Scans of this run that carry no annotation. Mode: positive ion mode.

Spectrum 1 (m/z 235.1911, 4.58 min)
86.0967 / 100
175.1212 / 22
193.9531 / 20
191.1092 / 19
192.9400 / 19
125.0313 / 16
194.1594 / 16
108.0416 / 14
195.0320 / 9
193.1702 / 4

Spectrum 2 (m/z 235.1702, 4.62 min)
86.0964 / 100
125.0294 / 64
210.9604 / 44
229.9916 / 35
113.0656 / 27
217.1052 / 23
177.0531 / 18
228.9005 / 17

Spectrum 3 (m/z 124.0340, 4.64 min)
124.0364 / 100
113.9602 / 7

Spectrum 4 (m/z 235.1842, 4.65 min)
86.0986 / 100
91.0530 / 32
214.9968 / 28

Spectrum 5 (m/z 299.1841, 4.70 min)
299.1810 / 100
257.2436 / 17
239.2429 / 11
95.0925 / 11
275.2619 / 8
259.1451 / 6
274.9833 / 5

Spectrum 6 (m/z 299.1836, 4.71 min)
299.1831 / 100
255.0938 / 22
226.0131 / 19
270.9572 / 18
257.2496 / 15
204.0504 / 14
279.2010 / 13
239.2380 / 12
265.0464 / 9
283.1103 / 8
223.0634 / 8
297.2363 / 5
204.1461 / 4
258.2725 / 4

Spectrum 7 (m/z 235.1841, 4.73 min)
235.1823 / 100
86.0965 / 41
149.0604 / 9
228.9916 / 6
213.9185 / 5

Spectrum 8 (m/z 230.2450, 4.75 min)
230.2481 / 100
204.0644 / 17
212.2419 / 16
188.9685 / 7

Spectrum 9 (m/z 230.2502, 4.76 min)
230.2469 / 100
206.0244 / 9
217.9962 / 3

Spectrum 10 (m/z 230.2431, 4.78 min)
147.1198 / 100
195.1391 / 87
148.9716 / 65
118.9151 / 58
213.2386 / 54
125.0918 / 18
211.0298 / 18

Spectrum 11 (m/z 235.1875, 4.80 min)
86.0993 / 100
229.9926 / 85
87.0983 / 40

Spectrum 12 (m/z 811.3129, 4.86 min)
425.1292 / 100
426.1438 / 43
427.1425 / 23
221.1462 / 17
409.1674 / 16
468.8599 / 15
428.1476 / 12
169.0307 / 9
253.0074 / 8
598.1429 / 8
425.2130 / 8
676.7041 / 8
493.5021 / 6
337.1522 / 6

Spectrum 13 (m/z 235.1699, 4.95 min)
125.0292 / 100
86.0999 / 82
126.0276 / 41
219.0940 / 38
119.0466 / 30
99.9852 / 29
135.0443 / 28

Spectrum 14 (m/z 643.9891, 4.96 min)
95.0829 / 100
133.0809 / 88
87.0420 / 78
117.0889 / 74
247.0648 / 74
452.9319 / 64
336.0393 / 60
257.0075 / 58
600.9285 / 58
625.1001 / 57
502.0282 / 56
572.3409 / 56
89.0589 / 50
178.1100 / 46

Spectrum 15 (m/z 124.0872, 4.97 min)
124.0866 / 100
124.0363 / 71
123.0863 / 19
123.0562 / 13

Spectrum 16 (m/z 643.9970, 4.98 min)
99.9942 / 100
314.9967 / 68
322.9150 / 58
307.9470 / 50
445.0550 / 49
529.0396 / 42
559.2972 / 42
372.7766 / 38
404.9922 / 38
595.0789 / 35
282.2023 / 33
508.7448 / 32
539.8447 / 31
555.0579 / 27

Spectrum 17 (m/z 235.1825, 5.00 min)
86.0972 / 100
199.1049 / 9
106.8611 / 8
194.1197 / 8
204.0218 / 8
195.0989 / 7
194.9824 / 7

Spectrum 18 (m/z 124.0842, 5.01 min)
124.0857 / 100
124.0382 / 66
123.0823 / 58
124.1120 / 5

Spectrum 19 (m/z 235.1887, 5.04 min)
86.0966 / 100
125.0316 / 43
197.9617 / 17
229.9915 / 14
193.1210 / 14
211.9749 / 13
126.0356 / 12
124.0406 / 11

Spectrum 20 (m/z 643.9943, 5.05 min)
136.0829 / 100
563.2263 / 81
161.1186 / 80
626.9750 / 78
387.0172 / 67
199.9371 / 58
421.0465 / 58
545.9088 / 58
633.5836 / 58
314.2056 / 55
559.0306 / 55
539.0380 / 53
602.2537 / 52
640.0346 / 52

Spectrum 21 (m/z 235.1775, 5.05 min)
235.1806 / 100
86.0970 / 26
82.0270 / 8
125.0353 / 6
206.0167 / 5
193.1319 / 5
210.9573 / 4
192.9448 / 4
218.1061 / 4
176.0266 / 4
212.9227 / 2

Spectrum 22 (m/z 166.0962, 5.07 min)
166.0985 / 100
162.0064 / 50
125.9869 / 38
84.9570 / 25
124.0754 / 25
143.9947 / 18
102.9683 / 15
125.0948 / 6

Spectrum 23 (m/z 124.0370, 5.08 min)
124.0405 / 100
119.0464 / 31

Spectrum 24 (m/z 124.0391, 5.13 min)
124.0361 / 100
107.8300 / 23

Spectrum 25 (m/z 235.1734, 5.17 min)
86.0958 / 100
105.0655 / 20
125.0358 / 19
217.1221 / 17
228.9623 / 11
217.2559 / 6
217.9736 / 4

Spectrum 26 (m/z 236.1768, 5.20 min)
86.0971 / 100
159.9860 / 43
214.9944 / 32
123.0423 / 31
217.1089 / 30
162.1036 / 29
206.9712 / 29
195.9784 / 25
230.9945 / 25

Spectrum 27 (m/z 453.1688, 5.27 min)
453.1683 / 100
352.3279 / 13
97.0645 / 13
128.0318 / 10
194.0657 / 9
411.0407 / 9
331.2198 / 8
308.0463 / 8
250.9208 / 7
295.0576 / 6
301.1324 / 5
391.1743 / 4

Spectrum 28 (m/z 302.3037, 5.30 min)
302.3033 / 100
265.2020 / 16
150.0640 / 12
218.9663 / 12
121.0955 / 10
294.0301 / 4

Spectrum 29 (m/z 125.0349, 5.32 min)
125.0334 / 100
120.9831 / 39

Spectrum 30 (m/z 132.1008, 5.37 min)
132.1013 / 100
86.0998 / 23

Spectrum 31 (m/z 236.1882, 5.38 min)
236.1854 / 100
86.0971 / 70
160.0042 / 19
194.9851 / 18
125.0205 / 14

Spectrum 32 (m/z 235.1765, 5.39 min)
235.1799 / 100
86.0966 / 35
194.9882 / 5
193.9807 / 4
192.9434 / 3
217.1065 / 3
219.2012 / 3

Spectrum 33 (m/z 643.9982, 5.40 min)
644.0061 / 100
89.0608 / 30
155.0958 / 24
175.1403 / 21
177.1111 / 18
524.9673 / 14
281.1854 / 12
322.0381 / 11
131.0688 / 10
295.1024 / 9
642.3015 / 9
219.1638 / 7
595.9679 / 6
503.3058 / 6

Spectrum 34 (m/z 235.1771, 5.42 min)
86.0957 / 100
111.9768 / 43
87.0990 / 34
175.0991 / 24
211.9434 / 22

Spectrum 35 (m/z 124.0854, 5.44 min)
124.0880 / 100
119.0360 / 16
108.0455 / 14

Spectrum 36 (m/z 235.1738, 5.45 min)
86.0983 / 100
125.0270 / 33
219.1414 / 27
217.1053 / 24
176.9682 / 18
200.0788 / 12

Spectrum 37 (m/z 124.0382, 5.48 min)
124.0868 / 100
124.0385 / 66

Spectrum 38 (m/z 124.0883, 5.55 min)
124.0857 / 100
123.0920 / 24
124.0351 / 23
124.0605 / 19

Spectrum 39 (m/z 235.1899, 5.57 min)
86.0972 / 100
188.9705 / 61
194.9864 / 53
192.9590 / 43

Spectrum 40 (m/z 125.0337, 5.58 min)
125.0342 / 100
85.0975 / 36
84.9604 / 22

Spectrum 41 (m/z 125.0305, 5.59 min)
125.0312 / 100
84.9602 / 36
84.0378 / 24

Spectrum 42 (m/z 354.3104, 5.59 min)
331.3061 / 100
163.0152 / 30
332.3053 / 30
125.0287 / 27
126.0306 / 25
332.3306 / 22
264.0539 / 21
314.1701 / 19
313.2928 / 17
337.9732 / 12
250.7973 / 9
321.2477 / 8
338.0055 / 5

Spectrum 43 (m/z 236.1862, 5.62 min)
86.0980 / 100
125.0315 / 45
176.9750 / 28
168.0239 / 22
218.0770 / 21
191.1848 / 11
217.9581 / 11
213.9234 / 10

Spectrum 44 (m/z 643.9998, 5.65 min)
644.0084 / 100
309.1815 / 11
90.0596 / 11
177.1095 / 9
274.1509 / 9
454.8957 / 9
562.3385 / 9
506.0350 / 9
315.1618 / 8
344.9835 / 8
117.0931 / 8
417.2552 / 7
560.9770 / 7
398.1022 / 7

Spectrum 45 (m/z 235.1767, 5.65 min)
86.0992 / 100
230.0020 / 38
152.9477 / 25
212.9499 / 24
212.9960 / 18
118.8915 / 10

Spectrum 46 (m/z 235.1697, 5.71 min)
86.0962 / 100
190.9621 / 36
211.9430 / 33
99.9923 / 29
135.0479 / 27
140.9586 / 26
229.9936 / 25
178.1086 / 24
194.9783 / 22
179.0050 / 16

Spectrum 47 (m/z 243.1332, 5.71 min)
243.1336 / 100
167.4257 / 7
144.2480 / 5

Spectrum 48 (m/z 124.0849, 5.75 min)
124.0856 / 100
96.0396 / 12
82.9401 / 10

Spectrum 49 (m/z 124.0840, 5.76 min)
124.0865 / 100
124.0379 / 22
122.8518 / 5

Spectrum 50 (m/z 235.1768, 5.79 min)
235.1800 / 100
86.0944 / 52
162.0946 / 7
212.9905 / 5
177.0867 / 4
180.1084 / 3

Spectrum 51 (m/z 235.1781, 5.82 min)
235.1802 / 100
86.0944 / 12
125.0310 / 5
219.0466 / 4
179.0717 / 3
208.9575 / 3
211.9282 / 2
229.9946 / 2
86.9206 / 2

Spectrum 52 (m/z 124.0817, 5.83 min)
124.0872 / 100
124.0346 / 50
124.1209 / 3

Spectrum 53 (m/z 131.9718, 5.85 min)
86.0979 / 100
113.9616 / 43

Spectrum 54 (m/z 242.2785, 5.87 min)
180.1158 / 100
201.1842 / 97
205.1984 / 73
225.1768 / 72
191.9739 / 70
181.1030 / 58
114.9187 / 24
226.0539 / 24

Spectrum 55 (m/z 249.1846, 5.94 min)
249.1883 / 100
204.1098 / 22
124.0827 / 21
206.1435 / 15
192.9561 / 10
234.0931 / 6

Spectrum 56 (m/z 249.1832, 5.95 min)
193.1234 / 100
191.1464 / 77
148.0810 / 72
115.0721 / 27
191.0629 / 16

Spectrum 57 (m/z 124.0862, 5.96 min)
124.0864 / 100
124.0352 / 58
123.0589 / 14
123.1218 / 7

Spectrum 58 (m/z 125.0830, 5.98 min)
124.0859 / 100
125.0776 / 36
125.0303 / 31
124.0335 / 14

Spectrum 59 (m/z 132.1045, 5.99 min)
132.1028 / 100
86.0953 / 29
90.9023 / 14
88.4786 / 3

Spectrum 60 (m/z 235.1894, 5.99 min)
86.0965 / 100
125.0297 / 48
179.1855 / 38
99.9850 / 34
101.0620 / 24
213.9997 / 24

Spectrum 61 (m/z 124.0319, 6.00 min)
124.0855 / 100
124.0382 / 20
123.0871 / 6

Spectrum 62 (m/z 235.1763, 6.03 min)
86.0977 / 100
199.0970 / 25
212.9898 / 25
211.9534 / 20

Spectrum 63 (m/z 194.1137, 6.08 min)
135.0487 / 100
133.0601 / 96
93.0668 / 65
125.9721 / 45
139.0161 / 32

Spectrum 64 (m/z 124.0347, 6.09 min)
124.0375 / 100
113.9620 / 13
90.9487 / 9

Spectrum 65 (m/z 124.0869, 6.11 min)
124.0886 / 100
107.0611 / 10

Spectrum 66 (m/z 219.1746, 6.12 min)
219.1741 / 100
163.1090 / 35
194.9974 / 22
147.0765 / 21
203.0827 / 21
195.9240 / 18
212.9802 / 18
184.1080 / 16
170.0831 / 14
201.1543 / 14
177.0163 / 12

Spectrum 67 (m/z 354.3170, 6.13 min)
354.3134 / 100
331.2980 / 81
147.1144 / 30
255.1702 / 25
298.7614 / 24
332.3058 / 24
292.1268 / 24
351.3095 / 24
159.0141 / 21
313.3048 / 21
333.3032 / 21
298.8667 / 19
147.0849 / 18
311.2821 / 18

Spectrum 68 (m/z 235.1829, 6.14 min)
235.1803 / 100
86.0956 / 12
166.0934 / 4
125.0306 / 4
124.0313 / 3
212.9926 / 3
213.0189 / 3
210.9574 / 2
219.1732 / 2
231.9360 / 2
189.8335 / 2

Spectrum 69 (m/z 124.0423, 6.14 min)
124.0852 / 100
124.0386 / 16

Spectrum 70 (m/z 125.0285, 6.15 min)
102.9672 / 100

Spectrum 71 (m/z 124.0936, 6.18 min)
124.0867 / 100
124.0359 / 36
123.0910 / 12
123.8741 / 4

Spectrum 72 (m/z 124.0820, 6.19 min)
124.0862 / 100
124.0382 / 20
123.8762 / 7
124.3003 / 7

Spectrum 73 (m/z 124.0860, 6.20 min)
124.0863 / 100
124.0353 / 17
123.0907 / 2

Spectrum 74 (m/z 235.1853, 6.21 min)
235.1819 / 100
86.0952 / 22
87.1009 / 7
137.1254 / 6
125.0302 / 5
194.1103 / 4

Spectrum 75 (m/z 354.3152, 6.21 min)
313.2953 / 100
354.3187 / 92
332.3105 / 84
331.3026 / 82
294.2233 / 31
251.0143 / 28
293.2554 / 27
293.2094 / 26
293.9262 / 24
207.0777 / 24
125.0318 / 19
169.0278 / 19
347.9376 / 19
289.9111 / 18

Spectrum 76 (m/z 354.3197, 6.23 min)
331.3004 / 100
354.3145 / 74
313.2916 / 42
217.1844 / 37
301.0567 / 35
113.0789 / 34
109.1051 / 34
85.0976 / 31
293.0014 / 31
95.0149 / 28
312.0066 / 27
205.0841 / 27
77.0056 / 26
288.2043 / 26

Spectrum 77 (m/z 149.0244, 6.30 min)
149.0226 / 100
148.0871 / 15
149.0818 / 12

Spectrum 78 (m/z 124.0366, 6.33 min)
124.0862 / 100
124.0317 / 19
124.2754 / 5
124.2530 / 3
124.3321 / 2

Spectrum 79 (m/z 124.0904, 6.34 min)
124.0879 / 100
97.0770 / 7

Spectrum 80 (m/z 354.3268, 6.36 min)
331.3027 / 100
354.3245 / 40
313.2937 / 29
332.2964 / 19
349.3155 / 16
230.1368 / 15
151.1058 / 14
111.1181 / 13
93.0369 / 13
129.0761 / 13
317.0439 / 11
324.9130 / 11
351.3196 / 11
132.0905 / 10

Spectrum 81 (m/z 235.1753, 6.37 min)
86.0970 / 100
125.0281 / 50
230.9975 / 27
194.9933 / 25
210.9539 / 23
194.9533 / 17

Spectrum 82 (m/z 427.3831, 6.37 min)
324.3257 / 100
427.3890 / 68
325.3285 / 34
227.0907 / 13
287.0423 / 12
383.1902 / 12
359.2314 / 9
425.2812 / 8
328.1895 / 8
248.2646 / 7
385.2127 / 6
389.2013 / 6
425.1928 / 5
326.3372 / 4

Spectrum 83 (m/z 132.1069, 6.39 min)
86.0937 / 100

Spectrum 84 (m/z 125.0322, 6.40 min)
84.9587 / 100
125.0304 / 87
120.9764 / 42

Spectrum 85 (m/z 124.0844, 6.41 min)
124.0864 / 100
113.9706 / 10

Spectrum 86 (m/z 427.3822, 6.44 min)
324.3272 / 100
325.3305 / 18

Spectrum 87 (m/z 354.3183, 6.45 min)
331.3033 / 100
354.3130 / 69
332.3059 / 30
95.0361 / 27
313.2869 / 20
99.0621 / 17
131.0899 / 15
211.0655 / 13
263.1489 / 13
315.2887 / 13
117.0738 / 12
118.0670 / 12
321.1732 / 11
111.0643 / 9

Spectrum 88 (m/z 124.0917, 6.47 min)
102.9591 / 100

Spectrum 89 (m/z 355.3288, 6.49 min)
331.3073 / 100
332.3088 / 83
314.2956 / 43
349.3042 / 36
131.0837 / 34
125.1338 / 33
126.0263 / 33
98.0085 / 29
313.3069 / 27
90.0445 / 23
297.0529 / 23
251.2371 / 20
117.0741 / 18
143.0873 / 17

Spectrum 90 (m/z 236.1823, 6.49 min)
236.1824 / 100
86.0934 / 39
125.0278 / 14

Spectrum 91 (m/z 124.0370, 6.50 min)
124.0363 / 100
84.0548 / 49

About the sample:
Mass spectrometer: maXis
Run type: blank
Project: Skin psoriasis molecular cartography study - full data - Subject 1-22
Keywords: Skin, Psoriasis
